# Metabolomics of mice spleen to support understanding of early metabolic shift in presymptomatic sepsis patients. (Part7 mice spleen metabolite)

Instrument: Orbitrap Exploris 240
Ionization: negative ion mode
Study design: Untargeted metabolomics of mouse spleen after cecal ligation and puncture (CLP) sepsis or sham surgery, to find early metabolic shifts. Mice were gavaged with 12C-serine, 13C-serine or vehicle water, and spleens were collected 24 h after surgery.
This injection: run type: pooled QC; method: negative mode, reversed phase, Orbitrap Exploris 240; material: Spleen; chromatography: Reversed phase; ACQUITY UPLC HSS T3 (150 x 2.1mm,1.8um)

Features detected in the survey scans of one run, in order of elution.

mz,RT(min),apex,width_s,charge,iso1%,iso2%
427.141,6.67,6.5e4,3,-,-,-
211.018,6.67,6.2e4,3,-,-,-
487.351,6.68,4.8e5,2,-,-,-
954.803,6.68,2.4e5,3,3,136,-
916.460,6.68,1.5e5,3,3,129,-
883.936,6.68,1.0e5,3,2,106,-
344.183,6.68,8.4e4,7,-,-,-
378.065,6.69,4.6e5,3,1,17,33
368.036,6.69,1.7e5,3,1,25,54
357.164,6.69,1.6e5,4,-,-,-
225.008,6.69,9.0e4,5,-,-,-
386.099,6.69,6.7e4,3,-,-,-
330.204,6.71,3.9e5,3,-,-,-
430.006,6.71,2.8e5,3,-,-,-
364.188,6.71,2.6e5,3,1,19,-
409.105,6.71,2.1e5,3,-,-,-
444.197,6.71,1.6e5,3,-,-,-
432.003,6.71,9.8e4,3,-,-,-
395.037,6.71,9.7e4,3,-,-,-
363.100,6.71,9.5e4,3,-,-,-
478.181,6.71,6.3e4,3,-,-,-
957.479,6.71,5.8e4,3,-,-,-
125.873,6.74,3.6e5,4,-,-,-
316.167,6.74,2.9e5,3,-,-,-
405.251,6.74,2.7e5,3,1,22,-
490.181,6.74,1.4e5,3,-,-,-
412.165,6.74,8.3e4,3,-,-,-
341.935,6.74,7.8e4,5,-,-,-
371.230,6.74,6.6e4,3,-,-,-
350.172,6.74,5.7e4,4,-,-,-
126.881,6.75,2.7e5,44,-,-,-
121.029,6.75,1.4e5,4,-,-,-
492.197,6.75,1.1e5,3,-,-,-
334.177,6.75,9.9e4,3,-,-,-
452.238,6.75,8.9e4,3,-,-,-
545.253,6.75,8.8e4,3,-,-,-
227.104,6.75,8.7e4,5,-,-,-
401.241,6.75,8.3e4,3,-,-,-
300.136,6.75,7.6e4,4,-,-,-
275.106,6.75,7.5e4,3,-,-,-
162.839,6.76,3.0e5,10,-,-,-
243.135,6.76,2.8e5,3,-,-,-
320.162,6.76,1.6e5,3,-,-,-
357.128,6.76,1.2e5,3,-,-,-
207.012,6.76,6.7e4,3,-,-,-
170.833,6.76,6.2e4,15,-,-,-
374.222,6.76,5.6e4,3,-,-,-
412.050,6.77,5.1e5,3,-,-,-
100.934,6.77,3.8e5,5,-,-,-
660.280,6.77,1.9e5,3,1,42,-
128.878,6.77,1.8e5,35,-,-,-
307.130,6.77,1.7e5,3,-,-,-
399.261,6.77,1.5e5,4,1,23,-
414.046,6.77,1.4e5,3,-,-,-
391.149,6.77,1.3e5,3,-,-,-
404.018,6.77,1.2e5,3,-,-,-
372.214,6.77,1.1e5,3,-,-,-
377.081,6.77,1.1e5,3,-,-,-
555.319,6.77,9.1e4,2,-,-,-
413.131,6.77,5.8e4,3,-,-,-
344.219,6.78,1.0e5,3,-,-,-
305.118,6.78,7.2e4,3,-,-,-
189.858,6.78,7.1e4,9,-,-,-
159.066,6.78,5.9e4,5,-,-,-
513.255,6.79,2.9e5,3,1,27,-
160.842,6.79,2.9e5,19,-,-,-
132.868,6.79,1.6e5,43,-,-,-
229.874,6.79,1.6e5,35,-,-,-
193.877,6.79,1.6e5,9,-,-,-
435.238,6.79,1.2e5,3,-,-,-
185.845,6.79,1.1e5,21,-,-,-
153.900,6.79,9.7e4,19,-,-,-
123.902,6.79,9.5e4,10,-,-,-
462.257,6.79,8.8e4,3,-,-,-
383.230,6.79,7.1e4,5,-,-,-
238.858,6.79,6.6e4,15,-,-,-
197.902,6.79,6.2e4,19,-,-,-
231.871,6.79,5.7e4,21,-,-,-
170.871,6.81,2.5e5,41,-,-,-
183.848,6.81,1.7e5,19,-,-,-
134.865,6.81,1.3e5,9,-,-,-
149.887,6.81,1.2e5,20,-,-,-
187.861,6.81,1.0e5,9,-,-,-
219.845,6.81,1.0e5,9,-,-,-
164.836,6.81,1.0e5,9,-,-,-
221.843,6.81,6.6e4,16,-,-,-
100.934,6.82,5.2e5,4,-,-,-
293.114,6.82,2.3e5,3,-,-,-
364.201,6.82,1.3e5,3,-,-,-
461.089,6.82,1.0e5,2,-,-,-
348.156,6.82,8.7e4,3,-,-,-
391.220,6.82,7.7e4,3,-,-,-
133.907,6.82,6.1e4,25,-,-,-
314.209,6.84,4.4e5,3,-,-,-
330.204,6.84,2.4e5,3,-,-,-
606.388,6.84,1.7e5,3,-,-,-
428.201,6.84,1.7e5,3,-,-,-
563.194,6.84,1.4e5,2,-,-,-
523.011,6.84,1.3e5,3,-,-,-
407.113,6.84,7.7e4,3,-,-,-
563.124,6.84,7.3e4,4,-,-,-
377.041,6.84,7.0e4,3,-,-,-
903.496,6.84,7.0e4,3,2,104,-
271.065,6.84,6.8e4,3,-,-,-
444.197,6.84,6.5e4,4,-,-,-
426.034,6.84,6.4e4,3,-,-,-
531.186,6.84,6.0e4,3,-,-,-
402.021,6.85,4.6e5,3,1,36,57
377.081,6.85,4.6e5,3,1,17,45
345.143,6.85,4.2e5,3,-,-,-
886.394,6.85,2.6e5,3,-,-,-
367.052,6.85,2.1e5,5,-,-,-
413.131,6.85,2.0e5,3,1,17,-
445.068,6.85,1.7e5,5,-,-,-
420.083,6.85,1.7e5,3,-,-,-
406.084,6.85,1.6e5,3,-,-,-
313.132,6.85,1.5e5,3,-,-,-
418.084,6.85,1.5e5,3,-,-,-
435.056,6.85,1.4e5,3,-,-,-
376.073,6.85,1.3e5,3,-,-,-
393.125,6.85,1.1e5,3,-,-,-
490.066,6.85,1.1e5,5,-,-,-
513.056,6.85,9.8e4,3,-,-,-
410.054,6.85,9.7e4,3,-,-,-
425.027,6.85,8.7e4,3,-,-,-
381.076,6.85,8.0e4,3,-,-,-
236.979,6.85,7.9e4,4,-,-,-
362.133,6.85,7.8e4,2,-,-,-
369.049,6.85,7.2e4,3,-,-,-
360.078,6.85,7.0e4,3,-,-,-
406.015,6.85,6.3e4,3,-,-,-
590.999,6.85,6.1e4,3,-,-,-
480.037,6.85,6.0e4,3,-,-,-
340.151,6.85,5.6e4,3,-,-,-
692.256,6.86,4.1e5,3,1,32,-
300.193,6.86,3.4e5,3,-,-,-
641.258,6.86,3.3e5,3,1,30,-
614.239,6.86,3.2e5,3,-,-,-
637.245,6.86,1.9e5,3,1,42,-
357.214,6.86,1.8e5,7,1,25,-
578.263,6.86,1.7e5,3,1,31,-
570.221,6.86,1.3e5,2,-,-,-
616.237,6.86,1.3e5,3,-,-,-
498.341,6.86,1.0e5,2,-,-,-
673.313,6.86,9.6e4,3,-,-,-
414.186,6.86,8.8e4,3,-,-,-
713.156,6.86,8.4e4,3,-,-,-
301.914,6.86,8.0e4,3,-,-,-
112.988,6.86,7.9e4,4,-,-,-
937.458,6.87,2.9e5,3,1,54,-
340.224,6.87,2.0e5,4,-,-,-
138.907,6.87,1.3e5,64,-,-,-
311.943,6.87,1.0e5,3,-,-,-
723.185,6.87,9.1e4,3,-,-,-
357.948,6.87,9.0e4,3,-,-,-
347.919,6.87,7.3e4,3,-,-,-
329.953,6.87,6.7e4,3,-,-,-
163.929,6.88,9.5e4,44,-,-,-
844.446,6.88,7.7e4,3,2,99,-
350.151,6.89,1.9e5,3,-,-,-
673.819,6.89,8.4e4,5,2,79,-
371.230,6.89,5.6e4,5,-,-,-
545.252,6.91,5.2e5,3,1,35,-
127.870,6.91,3.0e5,7,-,-,-
357.128,6.91,2.5e5,3,-,-,-
289.141,6.91,1.8e5,3,-,-,-
172.868,6.91,1.6e5,44,-,-,-
243.890,6.91,1.3e5,34,-,-,-
661.405,6.91,6.2e4,3,-,-,-
233.861,6.91,5.7e4,7,-,-,-
562.268,6.92,2.9e5,3,1,42,-
446.034,6.92,1.5e5,3,-,-,-
617.331,6.92,6.7e4,3,-,-,-
488.066,6.92,6.6e4,3,-,-,-
498.095,6.92,6.3e4,3,-,-,-
136.863,6.92,5.8e4,47,-,-,-
161.850,6.92,5.5e4,13,-,-,-
456.063,6.93,2.6e5,3,1,21,-
461.090,6.93,1.4e5,3,-,-,-
372.214,6.93,1.1e5,7,-,-,-
430.160,6.94,1.0e5,3,-,-,-
358.198,6.94,9.3e4,5,-,-,-
348.193,6.94,8.0e4,3,-,-,-
384.154,6.94,7.9e4,3,-,-,-
451.061,6.94,7.7e4,3,-,-,-
344.219,6.94,7.0e4,5,-,-,-
723.337,6.94,7.0e4,3,-,-,-
274.166,6.95,7.3e4,3,-,-,-
100.934,6.96,4.6e5,6,-,-,-
748.848,6.96,3.4e5,4,2,85,-
384.175,6.96,1.8e5,3,-,-,-
333.178,6.96,1.1e5,3,-,-,-
378.204,6.96,7.1e4,3,-,-,-
427.257,6.96,5.7e4,3,-,-,-
459.283,6.97,1.9e5,3,-,-,-
514.325,6.97,7.1e4,3,-,-,-
494.155,6.97,5.8e4,2,-,-,-
819.324,6.97,5.7e4,3,2,62,-
487.306,6.97,5.5e4,3,-,-,-
449.254,6.98,3.0e5,3,-,-,-
476.273,6.98,2.9e5,3,-,-,-
272.162,6.98,2.5e5,3,-,-,-
386.155,6.98,2.3e5,3,-,-,-
413.277,6.98,1.4e5,3,-,-,-
359.089,6.98,1.1e5,3,-,-,-
390.019,6.98,1.0e5,3,-,-,-
451.250,6.98,9.0e4,3,-,-,-
211.109,6.98,7.4e4,3,-,-,-
379.990,6.98,7.3e4,3,-,-,-
588.344,6.99,3.8e5,3,1,33,-
498.330,6.99,9.7e4,3,-,-,-
334.178,6.99,9.4e4,4,-,-,-
92.920,6.99,9.3e4,56,-,-,-
756.525,6.99,8.7e4,3,-,-,-
171.066,7.00,3.0e5,3,1,10,-
410.228,7.00,2.9e5,3,1,17,-
442.165,7.00,2.3e5,3,-,-,-
401.223,7.00,1.9e5,3,1,24,-
441.157,7.00,1.8e5,3,-,-,-
478.215,7.00,1.6e5,5,1,31,-
431.128,7.00,1.6e5,3,-,-,-
487.162,7.00,1.3e5,3,-,-,-
468.113,7.00,1.2e5,3,-,-,-
432.135,7.00,1.1e5,3,-,-,-
488.169,7.00,1.1e5,3,-,-,-
471.168,7.00,1.1e5,3,-,-,-
478.141,7.00,1.1e5,3,-,-,-
395.151,7.00,9.3e4,3,-,-,-
470.109,7.00,9.2e4,3,-,-,-
199.044,7.00,7.8e4,3,-,-,-
398.160,7.00,7.5e4,3,-,-,-
396.159,7.00,7.2e4,3,-,-,-
143.935,7.00,7.2e4,35,-,-,-
509.163,7.00,6.0e4,3,-,-,-
427.218,7.00,5.8e4,3,-,-,-
556.158,7.00,5.6e4,3,-,-,-
173.082,7.02,5.2e5,3,-,-,-
872.956,7.02,3.7e5,3,2,80,-
350.151,7.02,2.5e5,3,-,-,-
244.985,7.03,2.6e5,4,-,-,-
180.989,7.03,1.2e5,3,-,-,-
112.988,7.03,7.1e4,7,-,-,-
376.224,7.04,1.8e5,3,1,20,-
734.851,7.04,1.2e5,3,2,110,-
458.212,7.04,7.1e4,3,-,-,-
490.217,7.04,7.1e4,3,-,-,-
137.024,7.04,6.0e4,4,-,-,-
274.112,7.05,2.2e5,3,1,12,-
374.210,7.05,7.2e4,4,-,-,-
591.208,7.05,6.0e4,3,-,-,-
557.331,7.06,1.9e5,3,-,-,-
334.036,7.06,5.5e4,3,-,-,-
487.306,7.07,8.6e4,3,-,-,-
514.325,7.07,7.1e4,3,-,-,-
182.989,7.07,7.0e4,9,-,-,-
541.283,7.08,6.4e4,5,-,-,-
285.080,7.08,6.0e4,3,-,-,-
356.255,7.09,1.9e5,4,1,19,-
441.308,7.09,1.7e5,3,-,-,-
596.292,7.09,1.3e5,3,1,27,-
545.295,7.09,9.3e4,3,-,-,-
518.275,7.09,7.8e4,3,-,-,-
255.087,7.09,6.3e4,3,-,-,-
227.093,7.10,2.0e5,3,-,-,-
690.276,7.10,1.1e5,3,1,48,-
230.986,7.10,1.0e5,3,-,-,-
470.249,7.10,8.9e4,5,-,-,-
261.134,7.12,2.0e5,3,-,-,-
702.347,7.12,1.2e5,3,-,-,-
271.166,7.12,1.1e5,3,-,-,-
776.893,7.12,5.8e4,3,-,-,-
388.245,7.13,5.8e4,3,-,-,-
279.081,7.14,9.4e4,3,-,-,-
372.214,7.16,2.1e5,3,-,-,-
486.207,7.16,1.5e5,3,-,-,-
571.329,7.17,3.7e5,3,1,31,-
558.351,7.17,3.3e5,3,-,-,-
512.346,7.17,3.0e5,3,1,31,-
308.864,7.17,5.9e4,74,-,-,-
239.093,7.18,2.6e5,3,-,-,-
376.224,7.18,1.4e5,3,-,-,-
197.890,7.19,1.1e5,34,-,-,-
195.874,7.19,6.9e4,23,-,-,-
215.868,7.20,5.0e5,23,-,-,-
155.874,7.20,1.8e5,23,-,-,-
207.837,7.20,1.2e5,18,-,-,-
148.879,7.20,1.0e5,17,-,-,-
169.925,7.20,8.6e4,34,-,-,-
203.886,7.20,8.0e4,21,-,-,-
129.867,7.20,5.9e4,18,-,-,-
133.906,7.20,5.7e4,3,-,-,-
127.870,7.21,3.0e5,18,-,-,-
201.889,7.21,1.3e5,23,-,-,-
205.840,7.21,1.1e5,19,-,-,-
224.895,7.21,1.0e5,19,-,-,-
157.899,7.21,7.3e4,21,-,-,-
125.873,7.23,5.2e5,21,-,-,-
217.866,7.23,3.1e5,27,-,-,-
157.872,7.23,1.2e5,23,-,-,-
238.875,7.23,8.7e4,22,-,-,-
219.863,7.23,6.5e4,21,-,-,-
101.981,7.23,5.7e4,34,-,-,-
211.098,7.25,1.6e5,5,-,-,-
183.005,7.25,1.4e5,3,-,-,-
252.916,7.25,5.6e4,18,-,-,-
142.914,7.26,9.1e4,14,-,-,-
390.240,7.26,6.0e4,3,-,-,-
611.414,7.27,3.7e5,3,1,34,-
301.932,7.27,2.2e5,3,-,-,-
322.941,7.27,1.1e5,3,-,-,-
281.010,7.27,7.4e4,3,-,-,-
249.032,7.27,6.9e4,3,-,-,-
247.963,7.27,6.7e4,3,-,-,-
307.968,7.27,6.5e4,3,-,-,-
291.903,7.27,5.6e4,3,-,-,-
482.056,7.28,2.1e5,3,-,-,-
332.020,7.28,1.2e5,3,-,-,-
125.097,7.28,1.0e5,3,-,-,-
287.023,7.28,7.0e4,3,-,-,-
321.991,7.28,6.5e4,3,-,-,-
329.927,7.29,3.6e5,3,1,18,40
241.039,7.29,2.4e5,3,-,-,-
224.027,7.29,8.6e4,3,-,-,-
352.933,7.29,8.3e4,3,-,-,-
337.961,7.29,7.2e4,3,-,-,-
225.025,7.29,6.3e4,3,-,-,-
102.934,7.29,5.6e4,5,-,-,-
287.107,7.30,1.3e5,3,-,-,-
241.119,7.30,6.9e4,3,-,-,-
202.091,7.31,6.0e4,3,-,-,-
348.051,7.33,2.1e5,3,-,-,-
338.023,7.33,1.2e5,4,-,-,-
362.030,7.33,6.2e4,3,-,-,-
402.261,7.34,2.7e5,3,-,-,-
356.255,7.34,1.9e5,3,-,-,-
392.232,7.34,1.7e5,3,-,-,-
470.249,7.34,1.6e5,3,-,-,-
419.251,7.34,7.2e4,3,-,-,-
145.087,7.35,6.7e4,3,-,-,-
214.145,7.36,1.7e5,3,-,-,-
332.183,7.36,8.8e4,3,-,-,-
400.170,7.36,8.5e4,3,-,-,-
415.954,7.37,6.9e4,3,-,-,-
334.190,7.39,4.2e5,3,1,17,30
298.214,7.39,4.0e5,3,1,14,-
236.096,7.39,2.7e5,3,-,-,-
253.192,7.39,2.4e5,3,1,19,-
357.196,7.39,1.2e5,3,-,-,-
255.062,7.39,9.2e4,3,-,-,-
661.407,7.40,5.4e5,3,1,37,36
688.426,7.40,4.8e5,3,1,34,-
684.413,7.40,3.0e5,3,-,-,-
241.039,7.40,2.4e5,3,-,-,-
375.933,7.40,2.1e5,3,-,-,-
224.027,7.40,1.2e5,3,-,-,-
225.025,7.40,8.4e4,3,-,-,-
377.930,7.40,7.9e4,3,-,-,-
102.934,7.40,6.0e4,5,-,-,-
287.198,7.41,2.2e5,3,-,-,-
185.082,7.41,1.1e5,3,-,-,-
491.301,7.42,4.5e5,3,1,28,33
455.324,7.42,4.1e5,3,1,30,-
518.320,7.42,3.9e5,3,1,26,-
514.307,7.42,1.4e5,3,-,-,-
309.101,7.44,4.0e5,3,-,-,-
554.393,7.44,2.7e5,3,1,30,-
210.077,7.44,6.7e4,3,-,-,-
387.239,7.45,5.5e4,3,-,-,-
299.026,7.46,1.7e5,5,-,-,-
201.113,7.50,3.9e5,3,-,-,-
165.979,7.50,1.7e5,3,-,-,-
231.103,7.54,9.3e4,3,-,-,-
269.085,7.54,6.9e4,4,-,-,-
144.962,7.55,8.0e4,3,-,-,-
185.118,7.55,7.9e4,4,-,-,-
190.949,7.55,7.7e4,3,-,-,-
228.161,7.56,2.1e5,3,-,-,-
188.951,7.56,1.0e5,3,-,-,-
294.066,7.56,6.7e4,5,-,-,-
399.977,7.57,8.2e4,10,1,23,-
417.213,7.58,7.1e4,3,-,-,-
250.976,7.59,2.7e5,3,-,-,-
134.988,7.59,1.4e5,3,-,-,-
152.035,7.59,9.3e4,3,-,-,-
345.156,7.59,7.2e4,3,-,-,-
309.101,7.63,3.2e5,3,1,14,-
133.907,7.63,7.2e4,11,-,-,-
568.408,7.65,9.2e4,3,-,-,-
221.082,7.65,8.0e4,3,-,-,-
627.391,7.65,7.8e4,3,-,-,-
682.402,7.66,2.2e5,3,1,36,-
631.404,7.66,1.5e5,3,-,-,-
604.386,7.66,1.1e5,3,-,-,-
384.861,7.67,6.9e4,98,-,-,-
215.129,7.68,3.0e5,3,-,-,-
299.198,7.68,2.5e5,3,-,-,-
431.229,7.68,1.4e5,3,-,-,-
413.191,7.68,6.4e4,3,-,-,-
329.085,7.70,9.4e4,3,-,-,-
387.099,7.72,1.9e5,3,-,-,-
